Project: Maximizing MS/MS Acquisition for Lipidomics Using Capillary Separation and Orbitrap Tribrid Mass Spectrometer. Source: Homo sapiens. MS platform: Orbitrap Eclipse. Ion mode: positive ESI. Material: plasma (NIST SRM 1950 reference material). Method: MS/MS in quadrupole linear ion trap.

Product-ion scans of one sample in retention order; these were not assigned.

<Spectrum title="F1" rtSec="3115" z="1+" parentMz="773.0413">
<masses>149.106 167.010 221.084 225.007 239.061 240.016 295.124 299.030 299.840 369.028 423.753 465.823 480.767 508.149 511.825 539.668 575.927 712.946</masses>
<heights>35 61 57 56 100 36 31 50 32 46 30 36 36 45 45 30 39 62</heights>
</Spectrum>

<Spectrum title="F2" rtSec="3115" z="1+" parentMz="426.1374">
<masses>85.118 86.019 97.048 101.060 123.103 184.178 228.914 271.092 304.864 326.040 354.204 354.677 355.719 370.074 373.009 383.324 383.666 384.007</masses>
<heights>5 3 3 25 6 5 21 14 4 5 4 3 100 4 3 8 8 10</heights>
</Spectrum>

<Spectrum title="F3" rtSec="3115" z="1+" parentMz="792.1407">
<masses>86.073 102.120 121.028 123.089 184.076 244.942 316.262 437.923 439.694 549.963 555.089 561.633 582.179 613.889 633.376 673.055 708.889 750.126</masses>
<heights>5 100 11 7 17 6 9 6 4 15 9 10 5 5 6 11 5 4</heights>
</Spectrum>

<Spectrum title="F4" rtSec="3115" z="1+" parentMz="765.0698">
<masses>88.054 133.116 184.929 203.061 303.185 428.319 433.426 443.047 455.749 507.612 522.942 532.228 549.745 579.708 621.958 625.003 685.617 729.578</masses>
<heights>100 27 28 18 23 48 18 22 20 20 25 22 20 21 25 19 22 18</heights>
</Spectrum>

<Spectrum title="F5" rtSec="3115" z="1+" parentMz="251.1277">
<masses>56.981 58.929 68.987 95.046 99.080 104.927 109.041 119.031 120.054 121.071 123.020 135.079 149.020 151.926 152.941 163.009 195.090 233.104</masses>
<heights>12 100 2 8 22 3 3 3 9 5 3 2 30 2 5 3 3 11</heights>
</Spectrum>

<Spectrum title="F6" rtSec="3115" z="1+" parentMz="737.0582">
<masses>73.889 88.036 102.141 385.942 427.254 456.822 470.065 510.861 512.054 516.036 526.890 538.835 553.964 586.001 622.858 626.125 659.810 660.220</masses>
<heights>4 25 100 6 8 4 7 8 12 5 10 4 24 11 7 4 8 5</heights>
</Spectrum>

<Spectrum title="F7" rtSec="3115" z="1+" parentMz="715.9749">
<masses>385.705 426.743 427.714 441.876 442.525 468.983 469.972 483.791 484.654 511.942 515.807 516.707 522.733 543.913 564.948 579.852 593.001 607.049</masses>
<heights>64 34 63 40 28 34 50 27 27 100 50 32 33 29 31 58 28 68</heights>
</Spectrum>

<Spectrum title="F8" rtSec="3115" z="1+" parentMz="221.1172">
<masses>56.925 73.012 74.087 86.970 90.992 91.962 96.070 119.088 138.084 148.128 151.880 162.062 166.011 179.895 180.216 204.259 207.049 208.130</masses>
<heights>8 100 44 9 94 67 5 4 5 5 6 11 7 4 6 5 6 5</heights>
</Spectrum>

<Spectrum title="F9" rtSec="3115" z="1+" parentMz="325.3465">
<masses>68.965 71.074 81.094 83.049 85.052 95.129 97.134 100.968 102.002 135.115 147.105 158.986 163.214 171.061 209.246 210.957 240.983 307.124</masses>
<heights>70 100 36 93 77 50 43 25 52 41 28 24 30 33 43 39 31 69</heights>
</Spectrum>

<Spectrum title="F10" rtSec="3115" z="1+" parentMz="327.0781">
<masses>56.966 70.962 73.012 90.933 98.879 102.045 135.068 152.888 215.994 221.064 225.009 226.958 233.060 234.234 239.056 243.755 251.942 268.018</masses>
<heights>6 4 7 6 12 4 4 3 3 67 27 6 3 3 100 3 4 4</heights>
</Spectrum>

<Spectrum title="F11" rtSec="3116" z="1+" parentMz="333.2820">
<masses>70.948 83.040 95.039 96.979 99.035 113.074 118.971 120.982 123.147 133.061 136.879 145.088 148.936 179.157 197.022 291.119 304.916 315.094</masses>
<heights>31 19 23 51 34 19 34 38 19 62 22 21 43 18 100 26 19 16</heights>
</Spectrum>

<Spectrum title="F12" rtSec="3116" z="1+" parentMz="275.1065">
<masses>42.937 44.912 56.979 71.101 105.004 118.990 121.068 123.035 135.180 145.070 149.092 172.989 187.218 196.832 197.148 215.033 220.930 257.112</masses>
<heights>6 7 13 6 100 6 14 9 13 5 9 7 10 13 22 5 6 17</heights>
</Spectrum>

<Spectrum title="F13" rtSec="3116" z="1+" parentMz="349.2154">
<masses>56.936 69.012 71.030 82.973 88.068 97.012 99.093 99.905 102.069 109.090 119.101 123.093 147.053 149.073 229.011 307.137 314.016 331.387</masses>
<heights>11 3 5 2 26 3 8 3 100 3 6 6 61 8 6 3 3 6</heights>
</Spectrum>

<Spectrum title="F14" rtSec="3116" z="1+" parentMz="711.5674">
<masses>122.959 306.708 351.651 378.972 390.068 395.813 396.874 499.838 550.527 570.588 571.687 574.976 590.779 599.089 640.246 651.067 666.911 690.533</masses>
<heights>4 5 4 7 4 6 4 6 4 100 7 13 8 7 12 5 6 10</heights>
</Spectrum>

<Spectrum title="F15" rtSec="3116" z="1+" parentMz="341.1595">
<masses>54.914 56.937 68.883 71.053 73.049 81.071 82.959 85.088 91.068 95.101 97.034 99.005 109.095 250.269 269.033 285.193 298.957 325.029</masses>
<heights>14 18 4 11 59 5 6 4 49 5 5 100 4 4 4 5 4 24</heights>
</Spectrum>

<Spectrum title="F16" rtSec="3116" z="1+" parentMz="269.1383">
<masses>54.923 57.016 71.065 81.090 82.867 87.861 95.128 96.093 98.983 100.031 150.087 153.921 158.182 168.057 169.829 209.929 241.984 252.081</masses>
<heights>49 59 37 14 10 12 19 12 100 54 13 14 43 11 9 9 13 15</heights>
</Spectrum>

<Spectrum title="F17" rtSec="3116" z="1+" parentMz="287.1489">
<masses>56.963 63.030 68.960 83.118 97.089 99.065 107.075 121.058 125.125 133.117 134.987 147.062 149.057 160.870 163.036 224.943 269.054 271.033</masses>
<heights>31 21 69 28 19 100 14 18 16 14 21 14 33 21 15 14 22 19</heights>
</Spectrum>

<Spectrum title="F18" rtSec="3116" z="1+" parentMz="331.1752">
<masses>56.973 71.079 72.934 80.920 91.078 95.075 99.016 102.005 108.129 109.011 116.994 148.986 176.966 228.869 239.287 271.065 289.132 313.310</masses>
<heights>17 14 7 14 15 12 100 6 11 12 6 12 11 10 6 8 8 12</heights>
</Spectrum>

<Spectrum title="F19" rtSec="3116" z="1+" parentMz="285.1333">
<masses>55.010 57.016 62.972 69.102 80.999 89.050 99.015 123.045 141.979 143.043 144.052 146.949 160.963 169.008 225.129 243.085 268.937 270.902</masses>
<heights>42 100 33 37 24 28 95 30 43 64 71 20 63 19 38 45 74 19</heights>
</Spectrum>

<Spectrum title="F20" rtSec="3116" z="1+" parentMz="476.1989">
<masses>88.118 88.955 142.115 148.958 168.061 223.059 225.935 226.953 240.049 241.090 295.969 297.083 298.146 299.064 300.043 301.102 302.092 372.043</masses>
<heights>94 29 70 53 31 37 31 74 41 69 38 35 51 43 30 49 49 100</heights>
</Spectrum>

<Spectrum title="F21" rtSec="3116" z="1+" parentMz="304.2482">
<masses>69.001 81.046 83.010 88.041 99.053 111.078 112.972 123.094 160.083 167.196 199.219 214.801 215.134 216.117 258.213 260.117 262.001 286.073</masses>
<heights>35 3 5 9 5 100 10 1 2 3 7 4 2 2 1 2 3 3</heights>
</Spectrum>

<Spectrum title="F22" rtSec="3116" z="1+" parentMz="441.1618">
<masses>56.923 58.939 88.073 99.089 102.078 103.050 117.021 175.073 222.204 353.131 355.934 357.359 357.793 371.381 371.702 372.010 385.816 399.805</masses>
<heights>4 19 100 19 17 4 10 8 4 7 6 6 9 7 6 12 4 9</heights>
</Spectrum>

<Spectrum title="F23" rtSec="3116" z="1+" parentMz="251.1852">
<masses>56.971 59.028 60.010 88.074 95.027 97.025 98.953 101.126 121.033 150.058 154.121 162.983 196.043 207.161 209.993 224.144 234.073 235.124</masses>
<heights>67 100 39 25 14 17 13 62 22 42 22 13 51 15 13 32 14 92</heights>
</Spectrum>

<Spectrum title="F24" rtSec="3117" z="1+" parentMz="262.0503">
<masses>56.938 58.928 68.981 73.921 99.095 129.031 137.002 149.891 158.879 159.920 161.812 177.861 188.009 189.899 202.094 217.983 220.032 243.964</masses>
<heights>10 5 6 6 46 5 7 8 23 18 5 100 9 14 8 13 7 12</heights>
</Spectrum>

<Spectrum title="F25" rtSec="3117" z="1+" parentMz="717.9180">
<masses>88.085 184.168 204.994 382.739 398.434 427.525 444.813 469.957 486.893 495.879 497.876 513.923 524.056 525.770 526.209 582.811 617.917 687.816</masses>
<heights>100 20 10 7 9 7 12 8 13 7 9 7 9 31 9 8 9 7</heights>
</Spectrum>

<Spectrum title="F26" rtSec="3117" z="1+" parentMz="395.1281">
<masses>56.956 85.080 95.050 96.996 102.142 105.050 121.070 196.780 225.036 275.137 300.181 300.927 301.241 301.687 335.198 352.654 353.386 354.668</masses>
<heights>28 13 18 24 20 20 67 24 100 10 11 44 28 11 41 11 11 17</heights>
</Spectrum>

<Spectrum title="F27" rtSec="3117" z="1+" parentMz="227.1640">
<masses>54.942 68.995 71.035 73.040 81.095 83.064 95.012 97.011 100.093 102.137 106.965 111.106 121.100 151.021 153.053 171.105 181.146 209.086</masses>
<heights>100 4 3 20 3 46 3 3 2 4 2 2 4 2 2 3 4 3</heights>
</Spectrum>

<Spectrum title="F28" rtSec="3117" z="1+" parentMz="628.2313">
<masses>223.009 225.106 226.987 227.879 239.077 240.032 241.204 242.175 243.009 296.822 297.173 299.188 342.336 355.179 357.066 371.065 372.254 373.030</masses>
<heights>60 29 33 33 100 30 30 31 30 26 57 32 33 27 27 42 34 36</heights>
</Spectrum>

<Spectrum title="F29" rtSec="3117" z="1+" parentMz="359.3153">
<masses>54.931 57.012 67.017 71.063 72.996 81.105 85.084 97.085 98.975 100.116 123.087 177.065 207.079 226.154 269.221 270.117 340.889 341.289</masses>
<heights>11 25 5 19 8 9 9 15 100 47 9 9 5 3 6 18 9 14</heights>
</Spectrum>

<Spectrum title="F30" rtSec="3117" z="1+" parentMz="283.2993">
<masses>57.039 69.071 71.048 83.101 85.041 97.107 142.109 211.016</masses>
<heights>2 2 1 1 1 1 100 1</heights>
</Spectrum>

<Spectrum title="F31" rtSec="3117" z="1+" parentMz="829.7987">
<masses>73.978 80.977 94.999 96.947 121.108 125.003 184.035 287.181 346.304 370.112 446.213 523.519 524.148 570.647 646.459 697.873 715.828 811.856</masses>
<heights>2 2 6 8 7 5 26 3 2 3 2 25 2 100 2 3 2 2</heights>
</Spectrum>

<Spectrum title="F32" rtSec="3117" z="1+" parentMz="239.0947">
<masses>54.983 56.940 69.019 72.926 83.096 85.017 89.125 90.967 92.103 97.040 102.051 103.031 142.048 163.113 180.224 212.204 221.872 222.230</masses>
<heights>23 50 35 55 24 21 31 58 43 34 49 61 54 22 40 21 62 100</heights>
</Spectrum>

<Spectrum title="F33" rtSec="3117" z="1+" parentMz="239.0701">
<masses>57.019 58.964 59.917 73.023 80.985 85.070 89.018 91.010 95.032 102.133 105.086 109.140 137.070 149.033 162.969 211.016 221.068 239.067</masses>
<heights>24 8 7 22 12 10 28 31 20 71 33 9 7 6 9 7 51 100</heights>
</Spectrum>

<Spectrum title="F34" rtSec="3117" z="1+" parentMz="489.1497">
<masses>59.954 73.965 94.979 104.951 123.122 197.092 325.789 327.268 377.223 393.233 401.093 411.105 412.038 418.815 429.098 429.409 447.179 453.287</masses>
<heights>17 24 13 76 73 13 15 13 24 38 24 100 12 64 16 17 23 14</heights>
</Spectrum>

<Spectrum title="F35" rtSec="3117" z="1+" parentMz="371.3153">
<masses>73.095 74.050 75.107 90.988 93.043 100.992 102.142 110.940 129.077 271.102 284.758 285.168 285.943 286.996 355.148 356.699 357.116 359.688</masses>
<heights>73 14 10 52 18 28 10 18 20 21 10 26 10 100 23 11 40 18</heights>
</Spectrum>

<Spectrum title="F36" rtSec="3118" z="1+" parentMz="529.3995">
<masses>56.990 60.009 85.056 88.120 102.121 103.113 104.064 123.142 183.966 203.003 297.173 346.216 363.220 371.924 411.200 427.038 435.227 511.346</masses>
<heights>1 1 2 7 100 30 25 2 32 1 1 1 2 1 2 2 1 8</heights>
</Spectrum>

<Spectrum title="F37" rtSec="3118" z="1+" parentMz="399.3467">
<masses>71.062 88.112 101.080 102.095 128.896 147.009 147.961 151.109 165.015 175.161 199.071 239.099 249.154 267.248 277.169 295.079 356.771 372.675</masses>
<heights>15 100 9 8 10 12 6 5 5 7 17 7 26 19 19 13 30 42</heights>
</Spectrum>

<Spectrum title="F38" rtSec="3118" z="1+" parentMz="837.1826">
<masses>165.088 184.041 282.848 286.993 299.919 356.783 396.919 411.103 411.712 425.860 428.677 467.852 551.539 552.064 582.955 583.913 669.579 762.176</masses>
<heights>19 79 25 21 22 31 44 20 24 50 33 33 30 100 27 75 32 38</heights>
</Spectrum>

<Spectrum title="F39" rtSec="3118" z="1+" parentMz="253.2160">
<masses>56.974 68.976 71.041 81.031 83.021 85.011 94.986 97.069 98.981 122.998 137.168 141.009 151.126 159.153 169.163 197.090 225.156 228.985</masses>
<heights>64 19 13 16 15 19 31 18 80 38 16 76 14 13 16 100 13 50</heights>
</Spectrum>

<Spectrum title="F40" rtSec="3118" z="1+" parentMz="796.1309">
<masses>106.076 184.023 197.031 212.906 286.922 386.182 431.082 445.424 475.281 478.147 533.206 550.883 554.945 555.933 556.340 577.397 587.880 680.353</masses>
<heights>37 100 27 30 31 49 47 42 35 52 30 32 32 89 33 33 74 45</heights>
</Spectrum>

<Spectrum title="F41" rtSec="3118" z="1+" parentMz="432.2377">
<masses>68.922 83.074 87.950 91.056 98.924 102.028 110.878 119.044 134.962 243.251 281.123 297.040 308.211 311.136 345.133 355.210 360.013 361.975</masses>
<heights>5 5 8 7 8 14 5 100 40 4 8 4 4 5 6 11 7 6</heights>
</Spectrum>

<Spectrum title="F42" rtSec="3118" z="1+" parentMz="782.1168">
<masses>86.092 87.995 89.116 146.920 184.010 384.770 426.992 442.908 468.790 510.913 525.925 553.042 557.945 577.530 585.105 588.871 599.564 723.726</masses>
<heights>6 31 1 2 100 1 4 2 4 7 8 18 3 1 9 3 2 1</heights>
</Spectrum>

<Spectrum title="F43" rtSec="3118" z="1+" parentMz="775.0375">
<masses>239.028 314.325 315.277 383.829 399.886 425.781 467.795 483.807 510.013 513.815 536.712 542.030 551.859 562.861 590.964 605.050 714.964 715.325</masses>
<heights>10 28 100 19 15 38 14 11 47 42 12 41 10 10 19 26 40 12</heights>
</Spectrum>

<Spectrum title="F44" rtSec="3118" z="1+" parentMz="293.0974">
<masses>54.968 56.923 69.006 74.091 81.012 85.075 95.072 97.119 101.020 109.072 122.955 125.109 135.136 137.049 149.051 197.156 232.951 275.081</masses>
<heights>4 12 4 4 4 7 4 5 100 5 64 4 5 4 15 6 5 7</heights>
</Spectrum>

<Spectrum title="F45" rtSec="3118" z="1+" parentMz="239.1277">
<masses>54.977 57.043 59.966 68.966 72.902 81.030 84.992 89.057 91.057 97.096 98.944 105.002 122.971 133.062 146.089 162.935 182.971 221.100</masses>
<heights>11 29 13 9 39 18 10 45 73 9 9 46 14 10 10 18 9 100</heights>
</Spectrum>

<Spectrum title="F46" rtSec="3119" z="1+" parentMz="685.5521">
<masses>96.995 149.142 222.050 225.164 226.987 239.021 284.288 341.034 343.055 354.951 355.954 358.900 359.208 360.066 418.939 429.957 570.532 571.012</masses>
<heights>4 6 6 8 4 7 4 4 10 8 16 7 10 17 5 9 100 7</heights>
</Spectrum>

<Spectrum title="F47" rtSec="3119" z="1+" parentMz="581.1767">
<masses>197.031 198.025 353.778 354.394 369.812 381.756 382.065 395.744 412.115 423.868 424.287 452.147 465.966 505.018 507.953 526.043 550.210 565.337</masses>
<heights>41 32 44 14 13 90 32 16 83 87 38 13 100 15 67 17 38 13</heights>
</Spectrum>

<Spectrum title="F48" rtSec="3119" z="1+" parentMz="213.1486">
<masses>81.021 83.055 88.104 98.934 111.142 112.915 121.081 125.057 126.058 128.927 139.106 140.993 153.075 156.857 167.136 171.067 185.098 195.093</masses>
<heights>36 100 35 99 98 35 58 38 89 38 49 78 47 45 43 30 41 56</heights>
</Spectrum>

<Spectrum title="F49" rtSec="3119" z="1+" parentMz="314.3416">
<masses>54.977 57.000 69.084 71.020 79.062 81.098 83.109 88.080 91.114 92.032 97.019 99.045 148.947 149.977 152.968 225.107 226.007 226.943</masses>
<heights>67 8 3 3 4 38 3 3 100 56 2 9 45 31 4 78 4 3</heights>
</Spectrum>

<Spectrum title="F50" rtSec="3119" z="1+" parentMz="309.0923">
<masses>56.915 58.944 68.991 71.074 96.990 109.123 111.097 116.993 122.982 125.049 137.053 159.112 165.169 207.170 212.907 249.315 266.923 291.129</masses>
<heights>14 100 3 4 3 5 4 7 33 3 3 3 3 3 5 3 3 4</heights>
</Spectrum>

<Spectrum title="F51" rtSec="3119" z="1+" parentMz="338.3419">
<masses>56.892 58.901 69.047 85.081 87.936 95.019 97.110 102.039 109.093 111.030 149.071 165.081 193.101 210.209 227.168 249.062 267.153 277.140</masses>
<heights>46 35 58 50 36 50 34 36 52 32 33 57 41 62 38 100 94 58</heights>
</Spectrum>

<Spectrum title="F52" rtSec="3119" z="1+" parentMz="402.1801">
<masses>57.019 71.005 72.924 85.089 102.126 137.089 148.945 221.963 222.893 224.258 225.949 226.995 228.012 239.233 298.181 321.237 345.066 363.191</masses>
<heights>36 80 38 27 63 24 100 23 39 34 46 48 54 30 34 22 25 27</heights>
</Spectrum>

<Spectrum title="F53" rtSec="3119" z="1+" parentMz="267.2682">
<masses>56.902 68.962 71.017 83.108 85.109 97.030 99.015 105.036 107.047 109.004 119.125 121.042 123.054 149.104 151.112 207.215 231.149 249.153</masses>
<heights>100 28 21 18 16 26 30 13 15 17 16 16 24 20 20 19 13 27</heights>
</Spectrum>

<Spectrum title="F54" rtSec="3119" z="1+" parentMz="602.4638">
<masses>78.938 81.109 135.129 136.115 264.112 399.909 412.247 413.102 426.770 427.386 427.798 441.669 454.792 469.968 496.972 512.096 567.441 574.438</masses>
<heights>42 50 42 48 40 63 77 71 67 65 96 84 73 100 70 47 59 44</heights>
</Spectrum>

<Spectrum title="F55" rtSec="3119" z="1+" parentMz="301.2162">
<masses>56.980 70.938 81.076 82.951 97.045 109.087 112.911 131.149 133.110 158.982 199.146 203.190 211.109 212.943 237.021 254.794 255.155 283.130</masses>
<heights>77 46 48 48 49 51 43 52 48 67 44 44 47 45 42 69 64 100</heights>
</Spectrum>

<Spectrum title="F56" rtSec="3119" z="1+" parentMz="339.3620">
<masses>56.956 68.997 71.036 81.061 83.092 85.122 95.079 97.126 98.066 100.077 109.120 121.051 125.128 135.180 149.090 304.319 322.320 339.366</masses>
<heights>58 37 36 25 50 23 31 46 19 17 25 18 22 27 18 31 24 100</heights>
</Spectrum>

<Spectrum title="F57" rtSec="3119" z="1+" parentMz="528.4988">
<masses>59.963 86.017 102.142 103.131 104.094 165.117 184.013 202.202 267.937 384.082 406.678 445.902 511.438 511.762</masses>
<heights>4 3 100 30 20 1 33 1 1 2 1 2 7 1</heights>
</Spectrum>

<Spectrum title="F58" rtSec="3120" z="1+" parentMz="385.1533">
<masses>72.956 99.009 148.971 150.942 166.889 221.226 222.177 223.066 225.089 226.002 227.029 229.153 239.061 241.174 298.063 298.939 300.937 358.746</masses>
<heights>18 15 39 21 20 17 16 38 68 24 100 16 23 47 28 15 41 41</heights>
</Spectrum>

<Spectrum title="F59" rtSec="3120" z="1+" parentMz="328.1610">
<masses>56.934 73.055 88.073 90.962 98.900 102.085 140.109 153.115 181.086 221.178 225.045 226.950 232.840 233.991 239.048 240.037 244.033 251.106</masses>
<heights>6 10 5 14 12 9 4 3 3 86 33 7 3 5 100 3 3 3</heights>
</Spectrum>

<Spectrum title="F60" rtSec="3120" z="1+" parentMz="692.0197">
<masses>370.229 380.906 381.385 398.037 399.818 465.726 480.803 482.079 508.016 509.151 522.789 523.238 549.969 554.850 568.011 581.858 582.176 585.970</masses>
<heights>14 14 14 26 19 16 27 16 74 14 57 22 100 26 15 35 25 38</heights>
</Spectrum>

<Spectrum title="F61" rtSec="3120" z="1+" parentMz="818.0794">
<masses>183.787 184.140 354.286 356.862 358.932 384.846 427.204 468.904 483.109 484.745 510.745 511.935 523.846 525.738 536.602 552.964 584.934 757.940</masses>
<heights>27 89 25 42 24 70 38 25 29 64 30 28 26 31 23 100 38 68</heights>
</Spectrum>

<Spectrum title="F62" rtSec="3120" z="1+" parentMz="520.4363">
<masses>88.031 102.101 104.111 121.021 159.067 184.051 223.057 236.183 257.926 264.257 298.859 299.307 299.996 415.475 416.115 478.105 502.155 502.522</masses>
<heights>22 100 14 3 4 27 4 3 3 6 4 3 6 4 4 3 7 3</heights>
</Spectrum>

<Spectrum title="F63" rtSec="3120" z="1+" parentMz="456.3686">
<masses>59.931 74.034 101.028 124.877 168.021 187.155 215.253 222.757 231.012 232.001 257.316 308.178 331.771 354.691 357.006 358.692 401.026 421.408</masses>
<heights>24 100 27 32 30 43 32 24 44 31 39 25 50 29 81 89 35 43</heights>
</Spectrum>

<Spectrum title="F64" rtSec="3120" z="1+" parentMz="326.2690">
<masses>56.929 59.026 70.961 83.065 83.990 84.979 85.906 89.006 121.070 165.034 183.067 193.161 224.060 227.808 228.151 242.112 266.097 284.073</masses>
<heights>16 45 7 4 4 5 3 8 13 9 9 4 6 4 4 100 5 6</heights>
</Spectrum>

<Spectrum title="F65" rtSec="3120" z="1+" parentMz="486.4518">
<masses>58.893 59.970 70.885 88.033 89.869 102.062 121.039 128.850 153.072 283.308 324.258 326.095 340.957 402.234 402.703 403.047 416.396 426.178</masses>
<heights>41 100 8 95 8 80 8 11 12 9 8 12 9 13 34 9 7 7</heights>
</Spectrum>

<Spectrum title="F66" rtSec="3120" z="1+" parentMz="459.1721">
<masses>73.030 87.994 91.037 149.033 159.087 167.127 168.054 221.076 222.092 225.077 226.048 238.970 240.131 295.917 299.030 300.025 370.074 383.365</masses>
<heights>27 18 28 53 31 19 32 59 54 100 57 78 70 18 38 57 18 26</heights>
</Spectrum>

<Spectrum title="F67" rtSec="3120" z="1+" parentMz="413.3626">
<masses>56.970 58.947 70.982 82.995 86.984 100.892 102.075 110.918 114.987 129.053 140.124 147.120 203.185 295.297 301.213 357.964 386.052 399.209</masses>
<heights>16 12 29 7 8 16 100 16 12 19 5 7 5 7 8 14 10 6</heights>
</Spectrum>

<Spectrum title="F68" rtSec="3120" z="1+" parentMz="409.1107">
<masses>56.949 71.033 85.040 101.121 121.150 228.929 270.985 278.951 288.893 322.040 349.156 352.801 354.365 362.659 367.032 374.239 381.085 382.865</masses>
<heights>9 5 4 10 5 100 61 5 6 6 9 6 6 5 7 4 5 7</heights>
</Spectrum>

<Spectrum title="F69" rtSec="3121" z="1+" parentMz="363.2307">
<masses>57.014 60.069 83.015 84.018 87.976 96.979 98.980 121.020 142.899 148.968 195.238 201.086 202.159 251.041 275.050 288.901 303.083 320.876</masses>
<heights>63 6 7 3 4 3 3 5 3 100 6 4 3 22 3 3 5 3</heights>
</Spectrum>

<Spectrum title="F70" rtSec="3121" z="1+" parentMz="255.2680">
<masses>54.985 56.980 68.952 71.047 81.053 83.042 97.082 107.114 109.068 111.066 114.148 121.105 135.026 142.123 149.148 198.999 213.100 237.159</masses>
<heights>32 100 57 32 19 40 46 31 37 22 35 17 17 32 17 20 18 26</heights>
</Spectrum>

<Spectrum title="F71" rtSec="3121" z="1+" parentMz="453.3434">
<masses>71.086 85.082 95.038 120.836 209.214 210.186 226.207 227.948 229.064 309.007 327.172 336.141 368.803 382.914 392.936 417.267 435.214 435.669</masses>
<heights>10 17 16 10 58 19 17 13 11 11 12 18 10 14 11 21 100 22</heights>
</Spectrum>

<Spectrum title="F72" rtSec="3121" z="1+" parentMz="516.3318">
<masses>60.015 88.067 89.053 101.057 102.088 118.026 119.023 121.012 207.140 241.243 283.349 284.783 327.250 355.308 398.299 414.303 438.321 483.250</masses>
<heights>3 37 10 2 100 2 9 5 2 2 2 5 9 8 2 3 2 2</heights>
</Spectrum>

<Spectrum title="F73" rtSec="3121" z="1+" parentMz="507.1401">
<masses>87.987 88.989 122.977 123.940 184.042 303.092 354.166 381.728 382.297 410.831 412.054 424.100 428.790 432.208 466.010 479.802 490.091 491.390</masses>
<heights>31 10 97 19 8 9 19 100 21 8 9 17 7 7 17 9 14 12</heights>
</Spectrum>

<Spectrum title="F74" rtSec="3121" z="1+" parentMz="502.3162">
<masses>56.935 74.066 88.094 119.128 132.975 135.092 148.896 161.122 164.949 250.187 264.165 308.280 355.321 388.981 427.332 441.024 455.187 456.189</masses>
<heights>5 9 100 6 2 3 2 2 3 4 3 5 2 3 3 5 2 3</heights>
</Spectrum>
